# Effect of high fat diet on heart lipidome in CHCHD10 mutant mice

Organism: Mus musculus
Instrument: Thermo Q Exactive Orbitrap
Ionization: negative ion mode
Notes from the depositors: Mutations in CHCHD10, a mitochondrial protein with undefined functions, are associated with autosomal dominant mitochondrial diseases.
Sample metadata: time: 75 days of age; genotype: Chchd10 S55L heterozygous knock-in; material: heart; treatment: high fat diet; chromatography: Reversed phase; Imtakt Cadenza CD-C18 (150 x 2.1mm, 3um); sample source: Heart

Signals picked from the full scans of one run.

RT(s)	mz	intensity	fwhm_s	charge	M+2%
1149	742.0057	4.1e5	9	-	-
1149	878.5160	2.5e5	14	-	-
1149	929.4750	2.4e5	14	-	-
1149	841.6442	2.3e5	7	-	-
1150	743.0583	3.9e5	10	1	-
1150	235.8672	1.2e5	9	-	-
1152	929.6236	2.2e5	14	1	-
1152	235.8730	9.1e4	9	-	-
1153	813.5374	3.2e5	10	-	-
1153	1558.9205	3.1e5	11	1	-
1153	1586.1529	2.6e5	9	1	-
1153	1502.1031	1.9e5	14	-	-
1153	904.5043	1.8e5	10	-	-
1153	885.5486	1.8e5	16	-	-
1153	841.5227	1.7e5	8	-	-
1153	210.3837	4.8e4	8	-	-
1154	1560.1355	4.0e5	11	1	74
1154	773.9738	2.0e5	13	-	-
1154	1548.0956	2.0e5	9	-	-
1154	730.5764	1.2e5	8	-	-
1155	1540.0726	4.2e5	9	1	-
1155	712.5289	3.8e5	11	-	-
1155	961.4790	1.9e5	7	-	-
1155	1566.0863	1.7e5	7	-	-
1155	297.2434	5.5e4	11	-	-
1156	818.5326	5.7e5	10	1	-
1156	837.5395	5.2e5	13	-	-
1156	840.5755	3.3e5	15	1	-
1156	859.5199	2.0e5	9	-	-
1156	858.5104	1.9e5	6	-	-
1156	782.5616	1.8e5	11	-	-
1156	961.6284	1.5e5	8	-	-
1156	575.4835	1.3e5	11	-	-
1157	650.9502	9.7e4	6	-	-
1157	221.1544	9.6e4	14	-	-
1158	215.0097	2.7e5	17	-	-
1158	379.2682	1.3e5	14	-	-
1158	801.6082	5.9e4	5	-	-
1160	1580.1624	5.3e5	10	1	45
1160	676.5125	3.3e5	7	1	-
1160	1307.0686	1.4e5	5	-	-
1160	822.5656	1.3e5	13	-	-
1161	814.5951	4.8e5	12	1	-
1161	866.6294	4.4e5	9	1	-
1161	805.5831	4.4e5	15	-	-
1161	899.6165	4.3e5	7	1	-
1161	861.5958	1.0e5	8	-	-
1162	1209.7358	5.4e5	23	1	-
1162	872.5950	3.2e5	10	1	62
1162	562.5205	2.8e5	9	1	-
1162	887.5660	1.0e5	20	-	-
1163	1592.1659	2.2e5	7	-	-
1163	1356.0838	2.1e5	9	1	55
1164	822.6034	2.2e5	9	-	-
1164	924.5968	2.0e5	12	1	-
1164	810.6010	1.7e5	9	-	-
1165	1265.8109	3.7e5	10	1	40
1165	1578.1485	3.5e5	13	1	-
1165	876.5172	3.4e5	13	-	-
1165	1159.7197	3.3e5	12	1	-
1165	791.9660	3.0e5	9	-	-
1165	793.1290	2.5e5	9	1	-
1165	1558.0842	1.2e5	13	-	-
1165	1549.1336	7.2e4	8	-	-
1167	791.9824	2.0e5	12	-	-
1167	979.6373	1.9e5	12	1	-
1167	979.4875	1.6e5	10	1	-
1168	1560.0996	5.5e5	12	1	-
1168	877.5295	3.5e5	13	1	-
1168	890.5341	2.1e5	12	-	-
1168	1584.0990	1.9e5	10	1	-
1168	249.9778	1.5e5	14	-	-
1168	811.6036	1.5e5	7	-	-
1168	940.4855	1.0e5	10	1	-
1169	1547.1215	4.5e5	13	1	-
1169	922.5129	3.7e5	13	1	-
1169	632.8860	8.4e4	20	-	-
1170	928.5325	2.7e5	13	1	-
1170	1281.8430	2.4e5	6	1	-
1170	1539.1163	2.0e5	8	-	-
1170	850.5112	1.5e5	10	1	-
1170	1297.8381	1.1e5	9	-	-
1170	664.3093	9.8e4	12	-	-
1170	747.5173	7.2e4	9	-	-
1170	667.5172	5.6e4	10	-	-
1171	891.5978	5.3e5	12	1	23
1171	1566.9668	1.2e5	15	-	-
1171	831.5544	1.1e5	13	-	-
1171	848.5837	9.0e4	5	-	-
1171	294.1789	7.3e4	30	-	-
1171	853.5288	7.2e4	5	-	-
1171	235.9259	6.5e4	20	-	-
1172	635.8827	1.3e5	5	-	-
1172	634.8812	1.3e5	17	-	-
1172	602.8911	9.2e4	7	-	-
1172	695.9950	8.4e4	8	-	-
1173	756.5546	5.8e5	10	-	-
1173	231.9315	2.9e5	25	-	-
1173	835.5303	2.7e5	12	-	-
1173	738.5451	1.2e5	7	-	-
1173	265.1478	8.1e4	21	-	-
1173	340.2030	7.9e4	7	-	-
1175	1520.1057	5.6e5	8	1	47
1175	813.5403	4.8e5	8	1	-
1175	1494.0911	4.2e5	6	1	49
1175	746.5518	2.6e5	6	-	-
1175	736.5707	1.8e5	7	-	-
1175	1525.0862	1.5e5	5	1	-
1175	880.5022	1.4e5	8	-	-
1175	473.2824	1.4e5	22	-	-
1175	937.4806	1.4e5	13	-	-
1175	1463.1273	1.1e5	5	-	-
1175	890.5916	1.0e5	12	-	-
1175	481.3320	1.0e5	8	-	-
1175	775.5996	9.5e4	8	-	-
1175	312.1719	8.6e4	8	-	-
1176	844.5467	5.6e5	12	1	-
1176	1381.8587	5.1e5	9	-	-
1176	1235.7498	5.1e5	9	-	-
1176	894.6234	4.7e5	8	1	-
1176	1554.1454	4.3e5	13	1	88
1176	1452.0786	4.1e5	7	1	56
1176	1581.1657	4.0e5	16	-	-
1176	1518.0882	3.5e5	6	1	-
1176	747.5523	2.2e5	5	-	-
1176	1537.1361	2.1e5	5	-	-
1176	803.5734	1.6e5	25	-	-
1176	1479.0960	1.5e5	6	-	-
1176	760.5872	1.1e5	9	-	-
1176	1266.9841	1.1e5	21	-	-
1176	326.1875	1.0e5	15	-	-
1176	764.5247	9.8e4	5	-	-
1176	296.4371	5.0e4	6	-	-
1177	870.6212	2.9e5	13	-	-
1177	937.6300	1.5e5	6	-	-
1177	750.0000	1.2e5	6	-	-
1178	986.1704	1.9e5	8	2	-
1178	798.5605	1.0e5	9	-	-
1179	1382.8598	4.0e5	9	1	-
1179	1488.1371	3.9e5	9	1	56
1179	802.5743	2.7e5	13	-	-
1179	910.6484	1.4e5	11	-	-
1180	1531.1480	3.8e5	16	1	-
1180	1380.4713	3.7e5	5	-	-
1180	833.2424	3.4e5	14	1	-
1180	1380.9770	2.3e5	6	-	-
1180	831.9956	1.9e5	14	-	-
1180	963.5698	1.8e5	11	-	-
1180	1563.1562	1.6e5	6	-	-
1180	1019.5397	1.4e5	13	-	-
1180	208.6561	5.2e4	10	-	-
1181	208.4052	2.8e5	11	-	-
1181	1509.1727	1.8e5	7	1	-
1181	818.6370	1.6e5	7	-	-
1181	884.5781	1.5e5	13	-	-
1181	1037.5874	1.4e5	8	-	-
1181	208.2800	1.2e5	8	-	-
1181	946.5836	1.2e5	7	-	-
1183	729.5445	3.6e5	9	-	-
1183	831.9702	3.1e5	11	2	-
1183	833.2254	2.2e5	11	2	-
1183	973.6883	1.3e5	15	-	-
1183	1535.1851	1.2e5	9	-	-
1184	601.5164	1.8e5	13	1	-
1184	1572.9382	5.5e4	9	-	-
1185	916.5712	4.2e5	13	1	29
1185	1562.2594	2.1e5	5	1	-
1185	968.5830	1.9e5	13	1	-
1186	703.5497	5.1e5	12	1	-
1186	1355.8423	4.6e5	10	1	34
1186	793.5992	4.4e5	9	-	-
1186	1236.7542	3.5e5	24	-	-
1186	962.5662	2.7e5	13	-	-
1186	845.6327	1.7e5	7	-	-
1186	892.6066	1.2e5	14	-	-
1186	934.6546	1.1e5	7	-	-
1187	795.6360	2.5e5	13	1	-
1187	1573.9385	1.1e5	8	-	-
1188	1213.7573	4.7e5	24	1	-
1188	1553.2027	4.5e5	7	1	41
1188	866.6293	3.3e5	18	1	-
1188	798.6034	2.2e5	13	1	-
1188	1165.9895	1.9e5	36	-	-
1188	795.4978	1.7e5	5	-	-
1188	892.5506	4.9e4	14	-	-
1189	820.6196	4.9e5	17	1	-
1189	1514.1536	4.1e5	9	1	42
1189	923.6465	3.4e5	15	1	20
1189	1590.1474	2.6e5	7	1	-
1189	857.5660	1.7e5	12	-	-
1189	1537.2079	1.6e5	7	-	-
1189	1568.1931	1.4e5	5	-	-
1189	1511.1921	1.3e5	10	-	-
1189	1485.1739	1.1e5	7	1	-
1189	981.6580	9.0e4	6	-	-
1191	848.5959	4.7e5	14	-	-
1191	928.6170	2.0e5	13	-	-
1191	1542.1768	1.7e5	10	1	-
1191	1579.2151	1.5e5	7	-	-
1191	1548.1341	9.7e4	7	-	-
1191	214.6586	8.1e4	10	-	-
1191	1482.9069	8.0e4	9	-	-
1191	1513.2002	7.6e4	6	-	-
1192	878.5347	1.5e5	12	-	-
1192	886.5565	1.2e5	9	-	-
1192	942.5865	1.1e5	10	-	-
1192	1454.0964	1.1e5	8	1	-
1192	821.5529	8.2e4	8	-	-
1192	1588.1337	6.9e4	5	-	-
1192	913.6305	5.8e4	10	-	-
1193	866.5915	3.5e5	14	1	-
1193	1522.1227	3.0e5	9	1	50
1193	1237.7623	2.4e5	47	-	-
1193	872.6555	2.4e5	14	1	-
1193	842.6295	1.4e5	12	1	-
1193	1234.7373	8.0e4	8	-	-
1193	1331.0992	7.8e4	6	-	-
1193	664.5145	7.8e4	10	-	-
1193	746.5126	7.7e4	15	-	-
1193	550.5205	6.2e4	7	-	-
1193	879.5956	6.1e4	15	-	-
1194	879.5480	1.6e5	12	1	-
1194	819.6161	1.6e5	10	-	-
1194	535.5207	1.2e5	9	1	-
1194	847.5733	1.1e5	12	-	-
1194	722.6052	1.1e5	9	-	-
1194	1263.0719	9.9e4	7	1	-
1194	841.5729	5.9e4	7	-	-
1195	586.4972	2.0e5	12	1	32
1195	837.5488	1.6e5	12	-	-
1195	930.5472	1.3e5	9	1	-
1195	681.5246	8.3e4	13	-	-
1195	1262.7706	8.1e4	12	-	-
1195	847.6974	8.0e4	7	1	-
1195	862.5210	6.6e4	7	-	-
1195	893.6118	6.5e4	12	-	-
1195	1208.7219	5.9e4	13	-	-
1195	731.5161	4.9e4	10	-	-
1195	242.1761	4.9e4	40	-	-
1195	856.5047	4.8e4	7	-	-
1196	613.5165	5.9e5	12	1	-
1196	897.6338	4.4e5	14	1	-
1196	695.5045	2.7e5	10	1	15
1196	628.5529	2.5e5	17	1	-
1196	811.5296	2.1e5	15	1	-
1196	994.5987	1.7e5	8	1	-
1196	943.5996	1.5e5	7	1	-
1196	868.6053	1.5e5	17	1	-
1196	625.5536	1.0e5	8	1	-
1196	988.5820	8.3e4	14	-	-
1196	877.5317	8.2e4	8	-	-
1196	1233.7330	7.8e4	7	-	-
1196	713.5270	5.6e4	5	-	-
1196	965.6202	5.3e4	9	-	-
1196	861.7139	5.3e4	7	-	-
1196	631.5240	5.0e4	6	-	-
1198	722.5504	3.0e5	9	1	-
1198	896.6394	2.2e5	9	-	-
1198	645.5423	2.1e5	12	1	-
1198	898.5816	1.4e5	20	1	-
1198	1331.8195	1.1e5	9	1	-
1198	853.5331	8.0e4	6	-	-
1198	870.5651	7.8e4	8	1	-
1198	618.5242	5.9e4	13	-	-
1198	1348.8107	5.8e4	6	-	-
1199	1504.1102	7.9e4	7	1	-
1199	827.5164	6.2e4	7	-	-
1200	825.6055	5.6e5	8	1	18
1200	1590.1841	1.3e5	10	1	57
1200	906.6278	5.2e4	9	-	-
1201	1564.1675	2.2e5	10	1	-
1201	929.5271	1.1e5	7	-	-
1201	1561.2047	8.6e4	6	-	-
1201	1528.1120	7.3e4	12	1	-
1201	902.5087	6.2e4	7	-	-
1201	888.6049	6.0e4	8	-	-
1201	747.5172	5.6e4	14	-	-
1202	861.5399	5.7e5	9	-	-
1202	622.5425	5.3e5	9	1	-
1202	1554.1275	4.6e5	7	1	45
1202	839.5584	4.1e5	12	1	-
1202	639.5323	4.0e5	9	1	13
1202	912.5364	3.4e5	10	1	19
1202	584.5262	1.5e5	8	1	-
1202	1217.7859	1.5e5	9	1	-
1202	906.5181	1.4e5	8	1	-
1202	766.5721	1.2e5	19	1	-
1202	1576.1032	9.4e4	7	1	-
1202	796.5472	8.9e4	6	1	-
1202	625.5166	8.8e4	15	-	-
1202	1570.1181	8.1e4	7	1	-
1202	963.4946	8.0e4	7	1	-
1202	981.5339	6.3e4	6	-	-
1203	1199.7947	1.7e5	8	1	42
1203	612.5137	1.4e5	6	-	-
1203	601.5161	1.0e5	7	1	-
1203	963.6439	9.2e4	8	-	-
1203	918.6603	7.7e4	9	-	-
1203	1535.1849	7.0e4	8	-	-
1203	1248.3112	5.0e4	7	1	-
1205	1544.1037	2.8e5	8	1	50
1205	786.5269	2.3e5	10	1	-
1205	782.5704	1.7e5	13	1	-
1205	1238.7691	1.7e5	21	-	-
1205	715.5773	1.4e5	10	1	-
1205	1034.7394	9.2e4	9	1	-
1206	1532.1633	3.4e5	9	1	37
1206	803.5214	1.4e5	13	-	-
1206	1496.1070	1.3e5	9	1	-
1206	1520.1069	1.3e5	14	1	-
1206	767.6043	1.3e5	10	1	-
1206	824.6206	1.2e5	6	-	-
1206	1464.1020	1.1e5	8	1	-
1206	1558.1770	1.1e5	14	1	49
1206	1474.1209	8.0e4	8	-	-
1206	888.5741	7.3e4	10	-	-
1206	1472.1068	5.8e4	7	-	-
1206	481.3327	5.0e4	7	-	-
1207	828.5185	3.1e5	10	-	-
1207	874.5110	2.7e5	10	1	19
1207	842.5325	2.3e5	15	1	-
1207	892.4854	6.7e4	12	1	-
1207	1065.9957	6.3e4	15	-	-
1207	845.5104	5.0e4	13	-	-
1208	880.5305	4.6e5	13	1	14
1208	908.6390	2.8e5	13	1	-
1208	931.4920	1.7e5	7	1	-
1208	1538.1140	1.2e5	12	1	-
1208	1488.0991	1.1e5	8	1	-
1208	889.4819	9.3e4	10	-	-
1208	745.0945	8.6e4	9	-	-
1208	744.0342	8.6e4	9	1	-
1208	896.5044	6.8e4	12	-	-
1208	1529.2013	6.3e4	8	-	-
1209	1161.7368	4.2e5	20	1	30
1209	1512.0998	3.8e5	10	1	47
1209	868.6452	3.7e5	10	1	-
1209	802.5156	2.1e5	14	-	-
1209	862.5606	1.8e5	14	-	-
1209	931.6393	1.7e5	10	1	-
1209	820.5488	1.6e5	13	1	-
1209	1498.1190	1.5e5	12	1	-
1209	892.6406	1.2e5	13	1	-
1209	1178.7809	1.2e5	10	1	-
1209	1008.7235	1.1e5	9	1	-
1209	948.5195	1.1e5	12	1	-
1209	976.6972	1.1e5	10	1	-
1209	744.6649	1.0e5	8	-	-
1209	942.5024	9.0e4	10	-	-
1209	1575.2414	8.8e4	6	-	-
1209	844.4820	6.4e4	10	-	-
1209	599.5010	5.8e4	19	-	-
1210	754.5714	4.5e5	23	-	-
1210	760.5668	1.3e5	9	1	-
1210	897.5182	1.2e5	14	1	-
1210	804.5169	8.6e4	13	-	-
1210	688.5293	7.3e4	9	-	-
1210	862.6341	5.7e4	11	-	-
1212	714.5459	3.6e5	9	1	13
1212	892.6827	7.2e4	8	-	-
1212	1543.2222	7.1e4	12	-	-
1212	1166.9910	4.9e4	15	-	-
1213	1516.1312	1.7e5	10	1	37
1213	870.4989	6.1e4	14	-	-
1213	633.6198	5.8e4	8	-	-
1214	1586.9529	3.9e5	9	1	37
1214	1152.7645	2.0e5	9	1	21
1214	1369.8584	1.8e5	9	1	36
1214	943.6723	1.1e5	10	1	-
1214	833.5708	1.0e5	13	1	-
1214	840.5674	9.6e4	14	-	-
1214	1401.8822	7.4e4	9	1	-
1214	879.5495	5.0e4	11	-	-
1214	837.5993	4.9e4	7	1	-
1215	838.5603	5.5e5	14	-	-
1215	910.6558	4.1e5	11	-	-
1215	698.5504	2.3e5	9	1	18
1215	914.6112	2.1e5	9	1	-
1215	820.6133	2.0e5	7	1	-
1215	863.6107	1.4e5	9	1	18
1215	885.5498	9.9e4	33	-	-
1215	822.6355	7.8e4	7	-	-
1215	866.6296	7.5e4	11	1	-
1215	854.5324	5.6e4	12	-	-
1216	1235.7482	3.0e5	22	-	-
1216	838.6329	9.1e4	13	1	-
1216	952.6287	7.0e4	11	-	-
1216	874.6724	5.9e4	7	-	-
1216	896.6389	5.0e4	9	-	-
1216	1544.2223	4.9e4	13	-	-
1217	816.6141	3.0e5	13	-	-
1217	917.6597	5.4e4	11	-	-
1217	925.6654	5.4e4	8	-	-
1219	634.8816	2.4e5	37	1	42
1219	757.6182	1.7e5	11	1	-
1219	953.6213	1.5e5	11	1	-
1219	902.6237	8.9e4	11	1	-
1219	603.8929	7.8e4	25	-	-
1219	593.3724	6.8e4	6	2	-
1219	1225.7069	6.6e4	19	1	-
